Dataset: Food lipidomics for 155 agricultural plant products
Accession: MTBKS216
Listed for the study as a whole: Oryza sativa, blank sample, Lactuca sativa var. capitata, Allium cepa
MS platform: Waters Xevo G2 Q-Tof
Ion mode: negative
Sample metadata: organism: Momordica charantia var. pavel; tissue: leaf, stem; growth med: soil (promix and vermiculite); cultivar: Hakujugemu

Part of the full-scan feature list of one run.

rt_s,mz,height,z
3,206.9772,3.1e2,-
3,276.7432,3.0e2,-
4,320.7197,2.5e2,-
4,160.8442,2.7e2,-
4,134.0335,2.5e2,-
4,109.0429,6.1e2,-
4,303.9384,3.4e2,-
4,299.8637,2.3e2,-
4,322.7216,2.3e2,-
4,137.0113,4.9e2,-
5,132.8665,2.8e2,-
5,243.8940,2.4e2,-
6,187.8608,4.8e2,-
6,160.8415,4.2e2,-
6,199.8039,6.6e2,-
6,255.8194,4.8e2,-
6,341.0520,2.8e2,-
6,148.0505,2.4e2,-
6,299.8645,2.1e2,-
6,107.0248,2.4e2,-
7,121.0387,2.7e2,-
7,100.9351,5.2e2,-
7,125.8706,2.7e2,-
7,318.7155,2.5e2,-
7,339.9168,2.5e2,-
7,168.8837,2.2e2,-
7,243.8979,3.2e2,-
8,261.8929,4.2e2,-
8,221.8385,7.0e2,-
8,148.0519,4.6e2,-
8,178.9784,3.8e2,-
8,322.7132,5.3e2,-
8,180.8392,5.2e2,-
8,162.8406,3.9e2,-
8,158.9738,2.1e2,-
9,119.0240,3.5e2,-
9,299.8692,2.9e2,-
9,320.7211,2.6e2,-
9,168.8910,2.2e2,-
10,100.9315,7.6e2,-
10,243.9012,2.7e2,-
10,121.0404,2.9e2,-
10,259.8189,2.6e2,-
11,187.8620,4.7e2,-
11,305.9387,3.8e2,-
11,195.8118,6.0e2,-
12,132.8675,2.3e2,-
12,134.8663,2.6e2,-
12,100.9344,5.0e2,-
12,130.0381,4.3e2,-
12,127.8697,4.0e2,-
12,206.9742,3.1e2,-
13,320.7134,4.8e2,-
13,210.9496,4.0e2,-
13,180.8413,7.3e2,-
13,146.9681,4.7e2,-
14,146.9645,6.3e2,-
14,129.9765,6.6e2,-
14,121.0394,3.2e2,-
14,162.9388,5.1e2,-
15,243.0611,2.5e2,-
15,161.0447,2.5e2,-
15,114.9924,7.1e2,-
15,277.9169,3.1e2,-
15,145.0617,3.0e2,-
15,857.4678,2.8e2,-
15,159.9753,2.0e2,-
15,595.1386,5.6e2,-
16,145.9489,6.8e2,-
16,461.0672,2.8e2,-
16,433.2044,2.5e2,-
16,433.2105,2.4e2,-
16,111.0088,6.9e2,-
16,249.1271,6.5e2,-
16,114.9861,5.4e2,-
16,448.0975,5.3e2,-
16,203.0802,4.6e2,-
16,243.0670,4.0e2,-
16,173.1072,3.6e2,-
16,203.0786,6.2e2,-
16,174.9569,6.0e2,-
16,431.1950,4.1e2,-
16,857.4514,3.4e2,-
16,219.0137,3.3e2,-
16,275.9191,3.1e2,-
16,135.0444,2.4e2,-
17,145.0134,7.5e2,-
17,175.0266,6.6e2,-
18,115.0060,3.2e2,-
18,127.0033,2.3e2,-
18,431.1880,5.7e2,-
18,159.0301,4.2e2,-
19,595.1293,6.8e2,-
19,506.1856,2.1e2,-
19,226.9964,7.1e2,-
20,100.9323,5.0e2,-
20,142.8825,2.8e2,-
20,136.0469,2.7e2,-
20,144.8814,2.2e2,-
20,463.2231,2.0e2,-
20,596.1302,3.3e2,-
20,180.8394,6.7e2,-
20,464.0868,4.5e2,-
20,255.0318,4.2e2,-
20,137.0293,2.3e2,-
21,595.1216,4.8e2,-
21,505.1965,5.5e2,-
21,508.1977,5.8e2,-
21,446.2145,4.6e2,-
21,509.2096,3.5e2,-
21,141.0214,2.8e2,-
22,178.9789,3.1e2,-
22,160.8447,2.1e2,-
22,162.8399,2.7e2,-
22,252.9961,2.4e2,-
23,168.8903,2.2e2,-
23,134.8677,2.1e2,-
23,219.8457,7.0e2,-
23,221.8436,5.0e2,-
23,197.8086,3.5e2,-
23,572.0805,2.0e2,-
23,137.0107,3.5e2,-
23,255.8232,2.8e2,-
23,320.7158,2.9e2,-
23,136.0525,2.1e2,-
24,187.8639,3.4e2,-
24,323.9911,2.7e2,-
24,299.0004,2.5e2,-
24,207.9233,2.4e2,-
25,132.8670,5.0e2,-
25,210.9495,4.9e2,-
25,214.8805,4.1e2,-
25,136.8613,2.4e2,-
25,134.8635,5.7e2,-
25,102.9470,5.6e2,-
25,190.9271,5.4e2,-
25,146.9386,7.6e2,-
25,182.9231,7.5e2,-
25,206.9736,7.0e2,-
25,178.9753,5.0e2,-
25,153.9007,2.4e2,-
26,320.7197,2.8e2,-
26,168.8895,6.6e2,-
26,187.8606,3.7e2,-
26,132.8706,3.4e2,-
26,680.4137,2.7e2,-
27,303.9449,2.4e2,-
27,137.0069,3.3e2,-
27,189.8577,3.0e2,-
27,144.8802,2.3e2,-
27,143.8666,2.4e2,-
27,125.8751,2.1e2,-
27,679.4114,5.3e2,-
27,182.8384,2.6e2,-
28,858.4579,4.4e2,-
28,141.8691,2.1e2,-
28,160.8465,2.2e2,-
28,322.7118,3.6e2,-
28,160.8429,3.2e2,-
28,123.0571,2.9e2,-
28,224.8284,2.6e2,-
28,167.8769,2.3e2,-
29,199.8026,2.7e2,-
29,197.8068,4.6e2,-
29,162.8389,2.9e2,-
30,679.4029,6.2e2,-
30,143.8649,3.8e2,-
30,256.9544,3.0e2,-
30,259.8133,2.1e2,-
30,257.8197,5.3e2,-
30,205.8377,2.1e2,-
30,842.4565,7.6e2,-
30,831.4263,2.6e2,-
30,148.0533,2.8e2,-
31,341.0500,2.9e2,-
31,134.8687,2.4e2,-
31,303.9373,2.1e2,-
31,843.4761,4.0e2,-
31,158.9764,3.7e2,-
31,137.0102,2.5e2,-
31,106.0411,2.2e2,-
31,178.9778,4.2e2,-
32,195.8115,4.4e2,-
32,136.0525,3.3e2,-
32,840.4466,2.2e2,-
32,199.8068,3.6e2,-
32,263.8949,3.1e2,-
32,100.9348,6.4e2,-
32,322.7161,4.4e2,-
33,261.8930,3.9e2,-
33,210.9499,3.6e2,-
33,197.8094,5.3e2,-
33,257.8212,5.3e2,-
33,158.9727,2.9e2,-
34,255.8216,5.1e2,-
34,857.4487,5.5e2,-
34,125.8714,3.4e2,-
34,134.8929,3.1e2,-
34,840.4462,2.0e2,-
35,839.4531,4.2e2,-
35,322.7091,2.4e2,-
35,831.4388,2.4e2,-
35,299.8674,3.1e2,-
35,858.4618,3.0e2,-
35,843.4633,4.0e2,-
36,189.8603,2.3e2,-
36,257.8175,4.3e2,-
36,162.8392,3.5e2,-
36,857.4388,2.3e2,-
36,199.8041,2.8e2,-
37,261.8921,4.5e2,-
37,839.4329,3.7e2,-
37,101.9354,3.2e2,-
37,695.3968,3.0e2,-
37,263.8873,2.5e2,-
37,305.9340,2.2e2,-
37,675.4133,4.9e2,1
37,320.7196,2.5e2,-
37,158.9790,2.4e2,-
37,719.4049,2.4e2,-
37,840.4544,2.0e2,-
37,842.4555,2.2e2,-
38,180.8393,7.3e2,-
38,303.9385,3.9e2,-
38,841.4643,3.0e2,-
38,885.4921,2.5e2,-
38,695.4130,3.3e2,-
38,162.8372,2.9e2,-
38,137.0095,3.2e2,-
38,305.9337,2.2e2,-
39,195.8117,6.6e2,-
39,255.8194,6.2e2,-
39,840.4450,2.2e2,-
39,107.0247,2.2e2,-
40,144.9225,2.6e2,-
40,671.3792,2.1e2,-
40,675.3903,2.8e2,-
40,827.4792,2.0e2,-
40,719.3906,2.8e2,-
40,902.4710,2.2e2,-
41,257.8195,5.2e2,-
41,669.3813,6.8e2,-
41,144.9267,3.0e2,-
41,162.8400,3.6e2,-
41,158.9794,3.4e2,-
41,187.8635,2.3e2,-
42,324.7155,2.9e2,-
42,189.8634,2.2e2,-
42,121.0422,2.1e2,-
42,178.9778,2.1e2,-
42,182.8312,3.2e2,-
42,263.8871,3.3e2,-
42,322.7161,2.3e2,-
43,180.8408,6.0e2,-
43,698.3993,3.1e2,-
43,255.8221,5.5e2,-
43,839.4440,3.8e2,-
43,121.0362,3.5e2,-
44,176.8443,7.6e2,-
44,681.4165,6.1e2,-
44,162.8362,3.4e2,-
44,199.8074,3.3e2,-
44,160.8408,3.2e2,-
44,670.3842,3.2e2,-
44,127.8669,2.4e2,-
45,669.3710,5.1e2,-
45,178.9734,2.6e2,-
45,162.8397,2.4e2,-
45,197.8094,6.5e2,-
45,206.9746,2.7e2,-
45,142.8828,2.3e2,-
46,886.4884,4.1e2,1
46,223.8388,3.0e2,-
46,885.4987,5.4e2,-
46,144.8822,2.4e2,-
46,187.8595,2.0e2,-
46,195.8114,6.8e2,-
46,158.9717,2.5e2,-
46,305.9353,2.0e2,-
46,210.9473,4.5e2,-
47,320.7190,2.4e2,-
47,259.8157,2.3e2,-
47,885.4857,6.8e2,-
47,243.8971,2.7e2,-
47,136.0501,2.3e2,-
47,137.0097,2.3e2,-
47,116.9279,2.2e2,-
48,182.8393,2.2e2,-
48,197.8072,7.4e2,-
48,199.8040,4.9e2,-
48,259.8187,3.7e2,-
48,261.8957,3.2e2,-
49,257.8186,3.9e2,-
49,125.8730,2.6e2,-
49,223.8416,3.1e2,-
49,305.9375,2.3e2,-
49,322.7095,3.4e2,-
49,160.8410,2.8e2,-
50,199.8076,3.0e2,-
50,158.9775,4.5e2,-
50,255.8217,5.6e2,-
50,320.7149,3.7e2,-
50,130.0421,2.2e2,-
50,168.9878,2.2e2,-
51,793.4406,5.4e2,-
51,100.9304,4.7e2,-
51,160.8445,4.0e2,-
51,162.8412,3.2e2,-
51,322.7214,2.6e2,-
51,122.0312,2.2e2,-
51,719.4046,2.9e2,-
52,148.0533,3.7e2,-
52,673.4005,2.7e2,-
52,299.8645,2.3e2,-
53,195.8104,5.8e2,-
53,793.4307,4.8e2,-
53,122.0385,2.9e2,-
53,303.9368,2.4e2,-
53,776.4248,4.0e2,-
53,257.8212,3.6e2,-
53,178.9752,3.3e2,-
53,101.9328,3.2e2,-
53,723.4256,3.0e2,-
54,187.8603,2.7e2,-
54,261.8947,3.6e2,-
54,158.9759,3.4e2,-
54,794.4441,2.8e2,-
55,195.8086,6.1e2,-
55,197.8095,6.3e2,-
55,142.8815,3.0e2,-
55,259.8177,2.3e2,-
56,176.8436,6.8e2,-
56,199.8052,3.6e2,-
56,243.8944,2.3e2,-
56,775.4308,2.1e2,-
56,206.9677,2.4e2,-
57,257.8162,5.6e2,-
57,144.8819,2.5e2,-
57,148.0522,2.3e2,-
57,341.0485,2.1e2,-
58,678.3876,6.1e2,-
58,223.8399,3.5e2,-
58,723.4272,5.5e2,-
58,162.8382,4.4e2,-
58,259.8150,2.6e2,-
59,261.8937,3.3e2,-
59,320.7162,3.2e2,-
59,256.9535,2.6e2,-
59,180.8371,7.2e2,-
59,255.8228,6.4e2,-
59,837.4561,3.3e2,-
59,134.0349,2.2e2,-
59,243.8997,2.8e2,-
59,324.7131,2.5e2,-
59,125.8714,2.2e2,-
60,178.9767,3.7e2,-
60,144.8790,2.7e2,-
60,299.8599,2.3e2,-
61,679.4007,7.1e2,-
61,158.9737,4.3e2,-
61,144.9247,2.2e2,-
61,106.0434,2.5e2,-
62,680.4021,5.1e2,-
62,320.7157,3.4e2,-
62,160.8382,3.4e2,-
62,713.4067,2.7e2,-
62,125.8747,2.1e2,-
62,146.9372,2.0e2,-
62,680.4142,3.7e2,-
63,341.0522,2.7e2,-
63,322.7144,2.3e2,-
63,162.8389,3.7e2,-
63,299.0090,2.4e2,-
63,261.8941,3.7e2,-
63,678.3963,3.1e2,-
63,168.8874,2.1e2,-
63,255.8191,6.4e2,-
64,160.8419,3.6e2,-
65,257.8207,6.3e2,-
65,297.8699,6.1e2,-
65,263.8965,2.0e2,-
65,158.9771,3.7e2,-
65,178.9740,2.6e2,-
65,322.7084,2.1e2,-
65,144.9215,3.4e2,-
65,210.9513,2.7e2,-
65,199.8036,5.2e2,-
65,164.8376,3.6e2,-
66,142.8844,2.4e2,-
66,224.8315,5.0e2,-
67,322.7190,2.4e2,-
67,160.8428,2.9e2,-
67,671.4586,2.8e2,-
68,134.0362,3.7e2,-
68,199.8056,5.1e2,-
68,158.9708,3.6e2,-
68,142.8796,2.8e2,-
69,160.8393,3.2e2,-
69,107.0254,2.6e2,-
69,299.8602,3.8e2,-
